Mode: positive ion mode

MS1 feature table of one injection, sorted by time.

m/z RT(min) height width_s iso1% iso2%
518.555 6.17 1.5e4 2 - -
459.247 6.17 1.2e4 3 - -
301.633 6.17 1.0e4 2 25 -
496.854 6.17 9.3e3 2 - -
564.315 6.17 8.2e3 4 - -
295.197 6.17 6.1e3 3 - -
586.306 6.17 4.9e3 3 35 -
250.627 6.17 4.8e3 8 - -
276.650 6.17 1.6e4 2 25 -
268.656 6.17 1.6e4 3 - -
336.220 6.17 1.3e4 3 - -
280.174 6.17 7.9e3 3 - -
318.119 6.17 4.5e3 4 - -
301.636 6.18 9.6e3 2 26 -
332.330 6.20 3.0e4 3 24 3
99.512 6.21 5.5e3 49 - -
124.086 6.22 3.6e4 77 - -
184.985 6.22 4.4e3 50 - -
303.232 6.23 9.7e3 4 22 -
239.966 6.23 8.1e3 14 24 27
605.551 6.23 4.6e3 7 - -
504.307 6.24 1.9e4 3 25 -
184.002 6.24 1.1e4 3 - -
225.911 6.24 4.6e3 8 - -
236.999 6.24 4.3e3 3 - -
125.084 6.24 5.0e3 6 - -
796.540 6.25 1.2e4 3 39 14
292.656 6.25 1.6e4 3 29 -
331.178 6.26 7.0e3 4 - -
336.309 6.26 3.2e4 2 18 -
782.565 6.26 9.8e3 2 38 -
274.602 6.26 6.6e3 3 - -
316.229 6.26 6.1e3 4 - -
375.203 6.26 6.0e3 5 - -
542.318 6.26 4.7e3 2 - -
143.090 6.26 4.6e3 3 - -
297.605 6.26 4.6e3 3 - -
780.553 6.26 4.4e3 3 - -
538.247 6.27 2.6e4 3 30 -
492.744 6.27 1.7e4 2 - -
247.637 6.27 1.3e4 3 25 -
484.251 6.27 1.3e4 2 63 -
555.234 6.27 1.3e4 3 23 -
151.096 6.27 1.1e4 3 20 -
288.600 6.27 1.1e4 3 - -
265.596 6.27 1.1e4 2 28 -
560.226 6.27 8.8e3 2 - -
329.208 6.27 8.2e3 3 - -
622.194 6.27 5.7e3 2 - -
365.136 6.27 5.4e3 3 - -
577.213 6.27 4.9e3 3 - -
561.143 6.27 4.8e3 2 - -
255.628 6.27 3.8e4 3 23 -
335.278 6.27 3.7e4 3 - -
282.277 6.27 2.8e4 3 20 -
490.225 6.27 2.8e4 3 20 -
472.212 6.27 1.7e4 3 - -
436.496 6.27 1.6e4 2 - -
465.279 6.27 1.6e4 3 51 -
510.214 6.27 1.2e4 3 35 42
757.469 6.27 1.1e4 4 42 -
718.880 6.27 1.1e4 1 73 -
476.497 6.27 1.1e4 2 - -
455.906 6.27 9.9e3 2 - -
313.457 6.27 9.8e3 2 - -
380.333 6.27 7.6e3 3 - -
467.207 6.27 7.6e3 3 - -
238.633 6.27 6.6e3 4 - -
884.465 6.27 6.1e3 3 - -
967.505 6.27 6.0e3 2 - -
902.480 6.27 5.9e3 2 44 -
165.106 6.27 5.4e3 2 - -
353.164 6.27 5.4e3 3 - -
248.620 6.27 5.2e3 3 - -
271.980 6.27 4.5e3 4 - -
433.231 6.28 2.6e4 3 20 -
907.576 6.28 2.2e4 3 42 13
259.150 6.28 1.9e4 2 - -
929.544 6.28 1.2e4 3 54 -
431.189 6.28 1.0e4 4 19 -
393.239 6.28 1.0e4 3 22 -
366.335 6.28 1.0e4 3 26 -
450.356 6.28 8.3e3 2 38 -
604.302 6.28 4.6e3 3 - -
713.444 6.28 3.1e4 3 35 -
739.903 6.28 1.6e4 3 76 -
714.441 6.28 1.1e4 3 - -
994.585 6.28 5.7e3 1 - -
731.911 6.28 5.7e3 2 - -
505.274 6.29 1.2e4 3 69 -
390.758 6.29 4.5e3 3 - -
513.262 6.29 2.8e4 3 47 -
444.366 6.29 2.5e4 3 - -
971.587 6.29 1.7e4 3 55 27
993.122 6.29 1.6e4 3 40 -
752.939 6.29 1.5e4 3 90 -
472.770 6.29 1.5e4 3 - -
482.738 6.29 1.3e4 4 41 -
463.763 6.29 1.1e4 3 48 -
494.518 6.29 9.1e3 2 - -
474.751 6.29 7.5e3 3 - -
647.435 6.29 7.5e3 4 - -
988.067 6.29 7.3e3 2 - -
342.512 6.29 5.9e3 3 57 -
464.776 6.29 4.9e3 3 - -
444.371 6.30 2.4e4 2 - -
792.423 6.30 7.4e3 3 78 -
760.925 6.30 7.0e3 1 73 -
982.133 6.30 6.0e3 2 62 -
143.953 6.30 5.7e3 3 - -
933.582 6.30 4.5e3 3 - -
498.109 6.31 3.8e4 2 - -
280.174 6.31 3.4e4 4 - -
499.211 6.31 3.4e4 2 - -
503.285 6.31 2.3e4 3 - -
500.682 6.31 2.2e4 3 - -
502.104 6.31 2.1e4 2 - -
500.856 6.31 2.1e4 2 - -
991.989 6.31 1.7e4 2 - -
258.643 6.31 1.4e4 4 - -
994.665 6.31 1.2e4 2 25 -
297.148 6.31 9.3e3 4 - -
534.790 6.31 8.9e3 4 - -
685.389 6.31 6.2e3 3 31 -
926.513 6.31 6.1e3 3 46 -
159.946 6.31 6.0e3 5 - -
744.950 6.31 4.6e3 3 102 -
356.530 6.31 3.2e4 3 57 -
267.943 6.31 2.3e4 3 - -
515.545 6.31 2.0e4 2 - -
269.647 6.31 1.9e4 3 - -
177.957 6.31 1.8e4 6 - -
277.665 6.31 1.1e4 5 - -
485.775 6.31 8.7e3 3 - -
342.335 6.31 8.5e3 4 - -
499.576 6.31 7.6e3 3 - -
997.676 6.31 7.2e3 3 49 -
291.618 6.31 6.1e3 5 - -
336.220 6.31 6.1e3 4 - -
140.543 6.31 5.8e3 4 - -
457.201 6.31 5.8e3 3 - -
148.531 6.31 5.6e3 5 - -
136.931 6.31 5.6e3 5 - -
521.637 6.31 5.5e3 3 68 -
296.054 6.31 5.0e3 4 - -
524.298 6.32 2.6e4 3 35 -
754.984 6.32 2.4e4 3 94 -
269.643 6.32 2.1e4 4 - -
797.476 6.32 1.3e4 4 86 -
525.299 6.32 1.2e4 3 38 -
351.201 6.32 1.0e4 4 63 -
565.783 6.32 9.6e3 4 - -
603.408 6.32 8.3e3 5 - -
522.793 6.32 7.5e3 4 - -
268.318 6.32 6.5e3 3 - -
641.367 6.32 6.2e3 4 40 -
557.290 6.32 6.0e3 4 - -
771.957 6.32 5.3e3 2 87 -
543.273 6.32 5.3e3 3 72 -
296.059 6.32 4.7e3 4 - -
773.956 6.32 4.6e3 3 80 -
314.030 6.32 4.4e3 4 - -
259.638 6.32 3.5e4 3 - -
765.976 6.32 2.8e4 3 91 -
564.315 6.32 2.1e4 5 35 -
289.177 6.32 1.7e4 4 48 -
480.534 6.32 1.5e4 3 - -
775.988 6.32 1.1e4 3 82 -
805.461 6.32 1.0e4 4 82 -
240.099 6.32 1.0e4 5 - -
374.188 6.32 9.9e3 5 41 -
566.297 6.32 6.6e3 3 - -
260.661 6.32 6.6e3 3 - -
499.807 6.32 5.9e3 4 - -
298.142 6.32 4.9e3 5 - -
796.976 6.32 4.3e3 2 - -
518.736 6.33 1.4e4 5 - -
557.798 6.33 1.2e4 4 43 -
788.981 6.33 6.5e3 3 104 -
595.259 6.33 6.2e3 3 - -
251.645 6.33 5.3e3 5 - -
665.254 6.33 4.9e3 5 32 -
424.337 6.33 4.5e3 3 - -
597.282 6.33 3.2e4 5 35 -
301.635 6.33 1.6e4 6 37 -
602.275 6.33 8.2e3 5 - -
318.118 6.33 8.2e3 6 - -
586.302 6.33 7.0e3 5 - -
435.306 6.33 5.3e3 4 63 -
528.320 6.34 3.3e4 3 51 -
559.384 6.34 1.3e4 5 - -
778.982 6.34 4.4e3 2 85 -
318.613 6.34 8.3e3 5 - -
570.351 6.34 6.2e3 3 34 -
576.657 6.34 5.0e3 3 - -
619.261 6.34 4.8e3 5 - -
603.297 6.35 1.9e4 3 23 -
522.589 6.35 1.8e4 3 - -
400.705 6.35 1.2e4 2 - -
272.666 6.35 8.5e3 4 50 -
604.439 6.35 7.2e3 5 - -
299.167 6.35 5.3e3 5 - -
618.249 6.35 4.5e3 5 - -
306.129 6.35 4.4e3 4 - -
408.292 6.36 2.1e4 3 24 -
560.411 6.36 1.3e4 4 26 -
532.618 6.36 8.5e3 2 - -
553.312 6.36 6.1e3 4 35 -
495.318 6.36 5.6e3 2 - -
399.249 6.36 3.0e4 4 - -
471.331 6.36 2.8e4 4 - -
509.289 6.36 6.6e3 5 - -
488.588 6.36 6.2e3 3 - -
555.292 6.36 5.5e3 5 - -
611.249 6.36 4.7e3 4 - -
427.305 6.37 3.6e4 4 - -
516.387 6.37 2.2e4 3 24 -
142.976 6.37 2.0e4 5 - -
465.263 6.37 5.9e3 4 - -
405.467 6.37 4.9e3 3 - -
437.201 6.37 4.9e3 3 - -
272.933 6.37 4.5e3 3 - -
472.361 6.37 3.3e4 3 27 5
143.996 6.37 1.2e4 4 - -
255.942 6.37 6.9e3 4 - -
315.180 6.37 5.6e3 4 - -
128.018 6.37 5.5e3 6 - -
383.278 6.38 2.5e4 4 - -
214.918 6.38 2.4e4 5 - -
84.960 6.38 2.2e4 5 - -
271.154 6.38 1.1e4 4 18 -
430.272 6.38 4.9e3 3 - -
225.911 6.38 4.3e3 6 - -
428.335 6.38 3.1e4 3 22 -
124.086 6.38 3.0e4 6 - -
384.309 6.38 1.3e4 4 23 -
317.207 6.38 1.2e4 3 - -
110.008 6.38 1.1e4 5 15 18
327.248 6.38 9.2e3 4 22 -
167.011 6.38 9.0e3 4 - -
356.276 6.38 5.3e3 4 - -
125.086 6.38 4.6e3 7 - -
507.298 6.39 1.8e4 3 45 -
586.242 6.40 8.5e3 4 - -
587.159 6.40 5.7e3 3 30 -
470.384 6.41 2.1e4 3 - -
284.330 6.41 1.8e4 3 22 -
301.608 6.41 1.4e4 4 37 -
581.252 6.41 1.0e4 3 - -
287.609 6.41 6.4e3 4 - -
564.259 6.41 6.1e3 3 - -
310.103 6.41 5.5e3 3 - -
278.604 6.42 1.6e4 4 - -
629.315 6.42 1.3e4 2 27 -
278.607 6.42 1.7e4 3 - -
316.231 6.42 7.8e3 3 - -
527.242 6.42 7.3e3 3 48 -
516.243 6.42 4.7e3 4 - -
261.133 6.42 4.3e3 3 - -
536.228 6.43 2.4e4 4 30 39
268.630 6.43 1.4e4 4 - -
475.435 6.43 1.3e4 3 - -
501.277 6.43 6.0e3 2 42 -
548.282 6.43 5.0e3 5 35 -
766.889 6.43 4.6e3 4 56 92
498.230 6.43 3.6e4 4 - -
757.908 6.43 3.5e4 3 73 -
502.517 6.43 3.3e4 3 - -
518.758 6.43 2.8e4 3 - -
510.269 6.43 2.0e4 3 61 -
372.346 6.43 1.9e4 3 24 -
954.510 6.43 1.3e4 3 - -
758.905 6.43 1.2e4 2 - -
998.053 6.43 1.2e4 2 26 -
936.501 6.43 1.1e4 3 51 -
749.914 6.43 9.8e3 2 87 -
499.513 6.43 9.0e3 2 - -
528.243 6.43 5.2e3 3 - -
525.739 6.43 4.8e3 4 62 -
989.565 6.43 4.6e3 3 123 -
321.209 6.43 4.4e3 9 - -
981.583 6.44 3.2e4 4 56 27
462.518 6.44 3.1e4 3 - -
481.984 6.44 3.1e4 2 - -
483.131 6.44 1.0e4 2 - -
265.253 6.44 7.8e3 3 - -
261.630 6.44 7.4e3 3 - -
366.171 6.44 5.7e3 4 44 -
759.406 6.44 4.5e3 2 37 -
419.253 6.44 1.7e4 4 - -
778.926 6.44 1.3e4 3 85 -
426.731 6.44 5.9e3 2 - -
269.616 6.44 5.3e3 4 - -
779.924 6.44 4.8e3 3 - -
490.270 6.44 4.3e3 3 - -
512.317 6.45 2.1e4 4 69 -
539.275 6.45 1.1e4 4 53 -
531.291 6.45 5.1e3 5 55 -
770.944 6.45 4.6e3 3 - -
422.301 6.45 1.7e4 4 24 -
529.294 6.45 6.7e3 3 - -
397.270 6.45 6.2e3 3 - -
894.488 6.46 8.2e3 3 49 -
738.943 6.46 6.8e3 4 71 -
489.774 6.46 6.6e3 5 - -
917.598 6.46 3.7e4 2 47 19
470.288 6.46 2.1e4 3 61 -
435.221 6.46 1.2e4 3 22 -
737.403 6.46 1.1e4 3 28 -
912.499 6.46 8.5e3 3 - -
976.549 6.46 6.8e3 3 101 -
282.655 6.46 6.4e3 3 - -
977.541 6.46 6.4e3 3 - -
533.840 6.46 6.1e3 3 - -
761.586 6.46 5.7e3 18 27 -
703.572 6.46 4.6e3 21 - -
159.946 6.46 4.3e3 8 - -
917.591 6.47 3.6e4 3 48 20
272.669 6.47 3.6e4 3 41 -
500.304 6.47 3.2e4 3 36 -
497.250 6.47 2.4e4 4 45 -
184.072 6.47 1.8e4 5 - -
491.810 6.47 1.5e4 3 55 -
625.452 6.47 1.5e4 2 29 -
939.569 6.47 1.2e4 3 58 39
395.254 6.47 9.5e3 4 - -
273.667 6.47 9.0e3 4 - -
526.892 6.47 8.6e3 2 - -
282.652 6.47 6.9e3 5 - -
973.515 6.47 4.5e3 4 - -
284.295 6.47 3.1e4 4 20 -
364.259 6.47 2.0e4 4 17 -
239.633 6.47 1.9e4 5 - -
273.663 6.47 8.4e3 4 - -
271.650 6.47 5.0e3 5 - -
770.961 6.47 4.6e3 3 61 -
290.640 6.47 4.6e3 5 - -
420.288 6.48 3.7e4 3 20 -
456.220 6.48 2.7e4 2 - -
875.584 6.48 1.7e4 3 43 19
273.166 6.48 1.5e4 3 - -
251.152 6.48 1.1e4 3 - -
715.896 6.48 1.1e4 3 40 -
449.785 6.48 7.8e3 4 - -
477.780 6.48 7.3e3 3 - -
897.553 6.48 6.2e3 3 - -
458.781 6.48 6.0e3 3 - -
590.331 6.48 5.9e3 2 42 -
728.926 6.48 5.8e3 2 85 -
441.052 6.48 5.4e3 2 - -
759.970 6.48 4.3e3 3 - -
913.531 6.48 3.3e4 3 41 24
456.216 6.48 2.9e4 4 - -
417.236 6.48 2.5e4 4 22 -
717.939 6.48 1.4e4 4 85 -
494.218 6.48 1.0e4 3 41 41
508.285 6.48 8.4e3 3 51 -
870.487 6.48 7.1e3 3 47 -
460.499 6.48 7.1e3 3 - -
415.189 6.48 5.1e3 3 - -
474.227 6.49 1.8e4 4 - -
230.638 6.49 1.2e4 4 45 -
694.894 6.49 4.8e3 3 60 -
506.278 6.49 1.2e4 5 46 -
322.631 6.49 1.1e4 10 34 -
257.598 6.49 9.8e3 3 - -
247.630 6.49 9.7e3 3 - -
623.296 6.49 8.8e3 10 - -
451.209 6.49 8.0e3 3 - -
528.363 6.49 7.7e3 7 - -
261.157 6.49 5.6e3 4 - -
716.390 6.49 5.2e3 2 - -
530.322 6.50 1.1e4 3 - -
539.241 6.50 9.1e3 3 - -
314.641 6.50 5.6e3 11 40 -
644.263 6.50 5.5e3 8 - -
327.288 6.50 8.0e3 4 - -
471.331 6.50 5.4e3 22 - -
332.331 6.51 1.4e4 3 - -
101.948 6.51 1.3e4 1 - -
255.942 6.51 6.4e3 9 - -
629.313 6.52 1.8e4 5 27 -
548.371 6.52 1.7e4 3 30 -
260.133 6.52 2.5e4 4 - -
305.664 6.52 1.3e4 3 36 -
570.352 6.52 9.4e3 3 28 -
625.392 6.52 7.6e3 9 - -
363.319 6.52 5.7e3 4 - -
400.302 6.52 4.3e3 5 - -
498.229 6.53 1.2e4 4 - -
300.991 6.53 8.4e3 5 20 -
301.141 6.54 4.8e3 2 - -
489.279 6.54 9.5e3 2 - -
278.607 6.54 7.2e3 4 - -
428.334 6.54 6.7e3 16 - -
490.283 6.54 5.6e3 3 - -
125.085 6.54 4.7e3 4 - -
342.337 6.55 1.2e4 3 25 -
399.177 6.55 8.5e3 3 21 19
369.354 6.55 5.9e3 3 - -
